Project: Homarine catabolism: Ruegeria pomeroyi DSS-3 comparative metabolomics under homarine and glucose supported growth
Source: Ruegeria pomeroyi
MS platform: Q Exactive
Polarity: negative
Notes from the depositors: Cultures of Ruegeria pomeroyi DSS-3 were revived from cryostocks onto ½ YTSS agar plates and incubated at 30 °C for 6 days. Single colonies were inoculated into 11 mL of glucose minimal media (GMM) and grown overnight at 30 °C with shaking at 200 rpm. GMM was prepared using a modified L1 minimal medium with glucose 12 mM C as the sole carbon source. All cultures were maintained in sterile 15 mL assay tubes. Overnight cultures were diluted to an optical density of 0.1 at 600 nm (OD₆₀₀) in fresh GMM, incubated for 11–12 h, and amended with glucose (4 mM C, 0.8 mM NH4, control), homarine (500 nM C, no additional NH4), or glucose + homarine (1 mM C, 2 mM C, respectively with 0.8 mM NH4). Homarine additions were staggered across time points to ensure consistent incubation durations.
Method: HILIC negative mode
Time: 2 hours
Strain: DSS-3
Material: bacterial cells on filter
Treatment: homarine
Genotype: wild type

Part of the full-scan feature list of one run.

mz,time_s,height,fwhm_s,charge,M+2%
116.9274,5,3.6e7,4,-,-
61.9871,5,1.3e7,10,-,-
68.0130,5,1.1e7,6,-,-
83.0239,5,1.1e7,6,-,-
98.0236,5,5.1e6,4,-,-
95.0239,5,3.5e6,4,-,-
86.0236,5,3.3e6,4,-,-
125.0346,5,3.0e6,7,-,-
96.0079,5,2.9e6,4,-,-
111.0189,5,2.8e6,6,-,-
82.0286,5,2.7e6,4,-,-
108.0194,5,2.5e6,4,-,-
113.0345,5,2.0e6,6,-,-
114.0186,5,1.6e6,5,-,-
100.0028,5,1.5e6,7,-,-
80.9640,5,1.4e6,5,-,-
100.0392,5,6.9e5,6,-,-
124.0144,5,5.9e5,4,-,-
85.0395,5,5.7e5,8,-,-
71.0126,5,5.5e5,4,-,-
87.0188,5,4.2e5,8,-,-
73.0283,5,4.2e5,4,-,-
73.0157,5,3.3e5,3,-,-
85.9984,8,9.2e6,5,-,-
72.9919,8,2.8e6,5,-,-
96.9589,8,1.5e6,4,-,-
88.0028,8,9.7e5,4,-,-
87.0076,8,6.5e5,6,-,-
112.9981,8,5.2e5,8,-,-
65.9973,8,5.1e5,3,-,-
117.0184,8,3.2e5,11,-,-
283.2642,9,7.4e7,5,1,2
255.2329,9,3.2e7,4,1,-
311.2957,9,1.0e6,4,1,-
281.2487,9,8.7e5,5,-,-
269.2487,9,5.2e5,5,-,-
75.0075,10,1.9e6,149,-,-
80.9640,10,1.1e6,24,-,-
99.0552,10,3.7e5,11,-,-
156.0116,10,5.9e6,72,-,-
